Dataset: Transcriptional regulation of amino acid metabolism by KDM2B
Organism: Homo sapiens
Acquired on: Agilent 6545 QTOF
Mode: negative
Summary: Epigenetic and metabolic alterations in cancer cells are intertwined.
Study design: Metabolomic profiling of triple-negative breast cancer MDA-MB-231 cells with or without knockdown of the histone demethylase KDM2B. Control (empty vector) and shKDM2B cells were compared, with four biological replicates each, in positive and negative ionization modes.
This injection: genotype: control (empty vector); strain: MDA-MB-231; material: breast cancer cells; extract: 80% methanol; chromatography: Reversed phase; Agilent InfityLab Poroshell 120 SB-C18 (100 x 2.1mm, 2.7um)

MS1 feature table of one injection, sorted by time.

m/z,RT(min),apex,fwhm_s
797.0430,15.65,3.6e4,30
315.2545,15.66,1.3e5,5
341.1641,15.68,2.5e5,4
234.1860,15.68,6.6e4,4
313.2392,15.70,1.5e5,6
293.1796,15.70,6.7e4,5
301.2022,15.70,3.9e4,5
287.2232,15.72,3.1e5,7
255.1964,15.72,3.9e4,6
348.0597,15.73,5.1e4,126
222.0249,15.73,4.4e4,77
206.0499,15.76,1.2e5,184
207.0459,15.77,1.2e5,295
257.2121,15.77,1.1e5,4
451.0025,15.78,4.1e4,7
250.0569,15.80,1.8e5,160
459.0645,15.80,1.7e5,5
311.2232,15.80,6.1e4,7
229.1809,15.81,3.3e5,4
537.0178,15.83,4.9e4,37
201.0219,15.83,4.9e4,213
467.0145,15.84,3.8e4,11
451.0385,15.85,3.6e4,4
235.1700,15.86,3.4e5,4
470.0878,15.86,1.8e5,4
283.0008,15.86,4.3e4,93
348.1844,15.86,3.8e4,4
403.0018,15.86,3.7e4,15
291.1600,15.87,2.8e5,6
343.2129,15.87,4.2e4,7
349.1800,15.87,4.2e4,4
192.9283,15.89,5.4e4,44
547.0210,15.90,3.8e4,177
325.1484,15.91,3.9e4,6
351.0088,15.92,6.4e4,78
241.1809,15.93,1.3e5,4
255.1964,15.93,4.7e4,5
129.0545,15.95,5.2e4,9
287.0393,15.95,3.7e4,6
313.2391,15.96,9.5e4,13
329.2336,15.98,8.2e4,10
847.0397,15.98,3.7e4,30
315.2546,15.99,2.6e5,5
321.2111,16.00,8.9e4,20
327.2178,16.00,5.1e4,5
497.3492,16.00,3.8e4,4
291.1600,16.03,3.1e5,5
160.9753,16.03,4.0e4,14
163.0387,16.04,8.9e4,216
545.1244,16.04,4.0e4,7
381.0185,16.05,4.4e4,56
311.2232,16.11,7.4e4,6
439.1188,16.12,2.5e5,4
333.1352,16.17,9.9e4,4
317.1868,16.18,1.4e5,4
371.2436,16.19,6.9e4,4
381.1129,16.19,5.3e4,3
229.1807,16.19,5.3e4,5
451.0387,16.19,4.3e4,7
255.1962,16.20,4.6e4,5
307.1585,16.21,1.2e5,6
103.0230,16.22,7.8e4,6
287.2231,16.23,1.5e5,6
355.1951,16.23,4.5e4,5
409.1079,16.23,4.5e4,4
415.3188,16.24,3.7e5,4
427.0996,16.25,2.7e5,4
313.2391,16.25,8.0e4,4
473.1041,16.25,6.4e4,3
160.9753,16.25,4.2e4,6
287.0391,16.25,4.1e4,10
385.0113,16.26,3.7e4,32
161.0231,16.29,4.5e4,15
315.0281,16.31,3.7e4,18
269.2125,16.32,3.2e5,4
517.1288,16.32,6.0e4,6
313.1577,16.33,8.0e4,10
512.2996,16.35,1.8e5,5
206.0166,16.39,9.8e4,5
451.0024,16.40,4.0e4,30
175.0198,16.41,3.8e5,4
397.1386,16.43,9.1e4,9
271.2279,16.44,3.2e5,4
299.1489,16.45,7.0e4,5
129.0199,16.47,5.5e4,34
311.2232,16.48,1.6e5,4
365.1408,16.48,4.4e4,15
315.2176,16.49,6.8e4,3
305.1870,16.49,4.9e4,112
451.0384,16.50,4.3e4,13
255.1962,16.52,1.3e5,4
483.1086,16.52,1.1e5,4
299.2226,16.53,2.1e5,5
283.2276,16.53,8.0e4,6
161.0232,16.54,4.8e4,15
146.0111,16.54,4.4e4,141
206.0498,16.55,1.1e5,24
416.3386,16.55,4.2e4,5
247.0280,16.55,2.2e5,251
437.2918,16.55,5.6e4,3
395.0144,16.57,3.8e4,6
512.2995,16.59,2.0e5,5
299.1489,16.61,6.5e4,3
503.1312,16.63,5.7e4,5
291.0077,16.65,1.4e5,7
175.0198,16.70,3.5e5,5
257.1758,16.70,8.1e4,4
279.1635,16.70,8.0e4,8
283.2277,16.71,3.7e4,9
243.1962,16.74,1.6e5,4
538.3155,16.74,5.8e4,9
136.9901,16.75,1.3e5,4
288.0769,16.75,5.4e4,9
417.0174,16.75,4.0e4,31
161.0232,16.76,4.2e4,5
271.2276,16.77,3.3e5,4
315.2535,16.78,1.8e5,6
285.2436,16.79,7.9e4,5
288.0347,16.80,5.3e4,22
206.0498,16.84,1.0e5,13
249.1498,16.84,9.3e4,2
273.1271,16.84,6.5e4,95
180.8987,16.86,7.8e4,18
247.0585,16.87,2.1e5,3
416.3385,16.87,5.2e4,4
451.0023,16.89,4.2e4,13
146.0304,16.89,3.9e4,6
129.0198,16.90,4.9e4,12
161.0231,16.91,4.1e4,5
538.3154,16.92,5.8e4,8
451.0383,16.92,4.1e4,10
333.0805,16.94,8.5e4,123
180.8987,16.94,6.4e4,11
321.1743,16.95,7.3e4,6
160.9753,16.95,4.3e4,6
343.2490,16.96,6.2e4,7
451.0027,16.96,3.7e4,7
313.2392,16.98,2.2e5,4
500.2792,16.98,4.0e4,4
423.3266,16.98,3.9e4,8
283.2277,17.00,3.8e4,5
315.0278,17.01,3.7e4,21
337.2002,17.02,5.5e4,4
146.0303,17.02,4.1e4,5
206.0164,17.04,9.0e4,8
129.0197,17.08,4.5e4,6
429.0361,17.12,3.9e4,20
315.2537,17.13,1.1e5,8
417.0002,17.13,3.7e4,35
451.0383,17.14,4.4e4,10
288.0769,17.16,6.3e4,14
379.1567,17.17,8.3e4,17
277.1920,17.17,4.6e4,88
160.9753,17.17,4.0e4,5
321.2107,17.17,3.9e4,6
161.0232,17.19,4.6e4,22
443.3495,17.20,1.5e5,4
279.0483,17.20,4.9e4,5
397.2268,17.21,2.4e5,6
257.2121,17.22,2.1e5,5
283.2277,17.22,4.6e4,4
285.2435,17.22,4.1e4,5
417.0004,17.27,3.7e4,7
129.0197,17.28,4.7e4,6
273.1271,17.28,4.5e4,2
417.0169,17.29,4.0e4,11
297.2438,17.30,2.0e5,5
206.0497,17.30,8.6e4,16
136.9086,17.30,3.7e4,43
403.0016,17.30,3.7e4,3
540.3321,17.30,7.3e4,5
421.2274,17.34,1.1e5,6
299.2594,17.34,1.7e5,4
441.2527,17.34,8.7e4,6
269.2482,17.34,3.7e4,2
317.2338,17.36,7.1e4,3
339.2150,17.37,8.2e4,3
383.3171,17.37,4.6e4,6
465.2894,17.37,4.4e4,6
327.2539,17.38,8.5e4,4
363.0284,17.38,3.8e4,10
283.0006,17.42,4.0e4,11
297.2432,17.45,3.0e5,4
343.2491,17.45,4.4e4,4
323.1902,17.47,1.4e5,6
299.2594,17.47,2.1e5,4
283.2277,17.47,1.5e5,4
313.2381,17.50,4.9e4,8
451.3068,17.50,4.3e4,4
160.9753,17.50,4.1e4,14
540.3322,17.53,1.3e5,5
331.0226,17.54,4.0e4,9
495.0283,17.56,4.0e4,103
265.1480,17.56,5.0e4,14
433.3344,17.60,4.2e4,9
451.0024,17.60,3.8e4,4
163.0046,17.62,7.7e4,7
312.2543,17.62,6.4e4,3
331.0460,17.62,4.7e4,5
273.1271,17.62,3.8e4,5
285.2070,17.64,1.3e5,4
303.0558,17.64,4.3e4,19
299.2593,17.65,2.2e5,5
343.2490,17.66,5.4e4,9
102.9553,17.67,1.4e5,135
451.0381,17.67,4.5e4,3
637.5883,17.69,2.2e5,61
613.3642,17.69,5.2e4,25
377.2730,17.69,4.3e4,71
283.0006,17.70,4.4e4,20
451.0026,17.71,3.8e4,6
335.1899,17.72,3.7e4,8
341.2702,17.75,8.1e4,4
467.0145,17.75,4.0e4,93
367.2162,17.76,7.4e4,7
417.0170,17.78,4.2e4,20
509.3344,17.78,4.1e4,52
613.3641,17.84,5.5e4,20
265.1480,17.84,4.3e4,4
403.0210,17.84,4.2e4,30
363.0280,17.84,3.9e4,25
431.3194,17.85,7.5e4,109
365.0239,17.85,5.3e4,142
613.4291,17.85,4.6e4,6
393.1716,17.88,7.3e4,14
400.3431,17.88,4.2e4,5
197.8072,17.89,1.9e5,43
195.8100,17.89,1.5e5,90
199.8043,17.89,8.6e4,44
333.0181,17.89,6.3e4,6
221.8511,17.89,4.8e4,58
223.8483,17.89,4.4e4,27
479.0332,17.90,4.1e4,62
343.2490,17.91,4.9e4,8
397.0300,17.92,4.3e4,27
571.4971,17.93,7.7e4,15
553.4960,17.93,5.4e4,13
418.3443,17.94,6.6e4,80
459.3795,17.94,4.3e4,35
493.0123,17.94,3.8e4,69
327.1801,17.95,1.1e5,13
495.3182,17.95,5.5e4,79
627.3785,17.95,4.6e4,51
416.9997,17.96,4.5e4,5
411.2428,17.96,4.2e4,5
445.0124,17.96,3.8e4,8
417.3414,17.97,2.2e5,80
391.2524,17.97,7.9e4,58
483.0080,17.97,5.3e4,106
583.5336,17.97,4.4e4,23
403.0018,17.97,4.1e4,8
429.0362,17.97,3.9e4,28
385.0111,18.00,4.5e4,76
411.0087,18.00,3.8e4,139
200.9973,18.00,4.2e4,16
367.2644,18.02,4.7e4,4
381.3370,18.02,4.0e4,6
489.3627,18.03,9.9e4,29
385.3144,18.03,9.5e4,47
537.3861,18.04,1.5e5,64
269.2125,18.04,4.2e4,21
435.2111,18.05,1.2e5,11
399.2755,18.05,1.1e5,4
615.4266,18.05,4.2e4,47
393.0181,18.05,3.9e4,102
285.2436,18.08,2.2e5,4
201.0218,18.09,4.0e4,3
401.3094,18.10,6.1e4,50
371.0148,18.10,4.9e4,152
463.0224,18.10,4.3e4,202
436.2138,18.10,4.1e4,7
475.0210,18.12,3.8e4,141
458.3754,18.13,2.8e5,52
525.3572,18.13,7.8e4,44
631.4403,18.14,4.2e4,56
341.2702,18.14,4.2e4,10
163.0387,18.15,7.6e4,5
538.3854,18.15,5.6e4,46
283.0008,18.15,4.1e4,17
357.2646,18.15,3.9e4,5
355.2859,18.15,6.0e4,4
417.0002,18.17,4.6e4,21
550.4037,18.18,2.2e5,61
630.4419,18.18,5.0e4,54
110.9838,18.20,4.0e4,7
173.0269,18.21,8.8e4,6
327.2539,18.21,8.2e4,4
146.0302,18.21,5.6e4,70
206.0164,18.22,1.0e5,61
367.2464,18.22,6.9e4,4
611.5639,18.22,4.6e4,27
363.0283,18.22,4.1e4,24
405.2839,18.22,3.7e4,3
347.0337,18.22,3.6e4,8
337.2052,18.23,2.9e5,8
599.5297,18.25,8.0e4,23
451.0383,18.25,5.1e4,19
331.0223,18.25,4.6e4,42
201.0220,18.25,3.9e4,8
613.4291,18.26,6.7e4,21
570.4228,18.26,5.4e4,32
586.4363,18.26,4.4e4,46
501.4148,18.27,1.7e5,30
571.4186,18.27,8.0e4,20
497.0244,18.27,4.5e4,89
491.3866,18.28,1.0e5,11
500.4189,18.28,4.2e4,13
345.2816,18.29,1.3e5,7
329.2700,18.29,1.3e5,8
429.1943,18.29,8.0e4,7
443.2801,18.29,7.4e4,7
351.2519,18.29,5.7e4,8
349.0128,18.29,5.6e4,69
585.4363,18.29,5.3e4,32
303.0076,18.29,5.1e4,28
486.2919,18.29,4.0e4,7
283.0214,18.29,4.0e4,14
361.0114,18.29,3.9e4,186
477.0180,18.29,3.8e4,6
337.0293,18.29,9.7e4,229
185.0059,18.29,6.8e4,113
419.0324,18.29,6.8e4,128
442.2844,18.29,6.3e4,7
502.4186,18.29,5.8e4,12
405.2653,18.29,5.1e4,4
257.0058,18.29,4.6e4,127
657.4363,18.30,4.4e4,10
403.0210,18.30,4.3e4,6
413.2219,18.30,4.2e4,7
473.3074,18.30,3.6e4,3
469.0289,18.31,7.0e4,116
612.4319,18.31,6.6e4,32
614.4297,18.31,5.7e4,24
415.0212,18.31,5.5e4,135
447.0270,18.31,5.3e4,107
656.4385,18.31,4.8e4,23
315.0276,18.31,4.7e4,100
533.0062,18.31,3.7e4,20
355.0202,18.37,1.2e5,274
397.0298,18.37,4.2e4,23
273.1269,18.38,4.8e4,9
451.0025,18.38,4.4e4,7
301.0120,18.39,7.7e4,114
408.9920,18.39,5.1e4,71
449.0059,18.41,4.5e4,109
307.1951,18.42,3.0e5,10
440.9987,18.42,5.3e4,142
501.0367,18.42,4.7e4,116
377.0055,18.44,3.9e4,6
397.0117,18.44,3.9e4,22
351.0088,18.45,9.2e4,126
308.0428,18.46,6.9e4,115
242.9430,18.47,8.6e4,42
286.9965,18.48,7.9e4,81
299.0162,18.48,6.2e4,106
499.0032,18.48,3.9e4,12
445.0316,18.48,3.8e4,54
209.0034,18.49,2.0e5,137
323.0138,18.49,1.5e5,164
238.9945,18.49,3.6e4,36
152.9959,18.50,6.5e4,121
160.0268,18.50,5.6e4,25
473.0043,18.50,5.5e4,128
384.9941,18.50,3.9e4,6
241.0104,18.52,2.3e5,225
373.0105,18.52,1.4e5,145
451.0028,18.52,4.2e4,3
324.9927,18.52,3.6e4,56
278.0512,18.53,1.4e5,46
180.9880,18.53,1.0e5,34
435.0078,18.53,4.4e4,120
413.0247,18.54,5.1e4,129
397.0303,18.54,3.9e4,7
269.0060,18.55,5.9e4,122
283.0005,18.55,4.9e4,18
381.2312,18.56,9.2e4,10
451.0388,18.56,4.1e4,6
116.9987,18.58,3.4e5,32
118.0351,18.58,2.5e5,42
288.0769,18.58,1.0e5,30
381.0189,18.58,6.0e4,69
347.0954,18.58,4.0e4,7
289.0732,18.59,2.6e5,44
194.9876,18.59,1.9e5,51
172.0269,18.60,1.5e5,30
142.9895,18.60,1.4e5,50
146.0301,18.60,7.3e4,32
144.9907,18.62,1.8e5,50
133.0106,18.62,1.6e5,43
273.1271,18.62,9.8e4,11
417.0000,18.62,4.6e4,24
139.0001,18.62,4.2e4,32
302.0503,18.62,4.2e4,40
245.0659,18.63,2.8e5,40
226.9942,18.63,2.3e5,80
294.0643,18.63,1.5e5,38
333.0804,18.63,1.4e5,38
223.0197,18.63,1.3e5,314
162.0422,18.63,1.0e5,39
293.0690,18.63,1.0e5,31
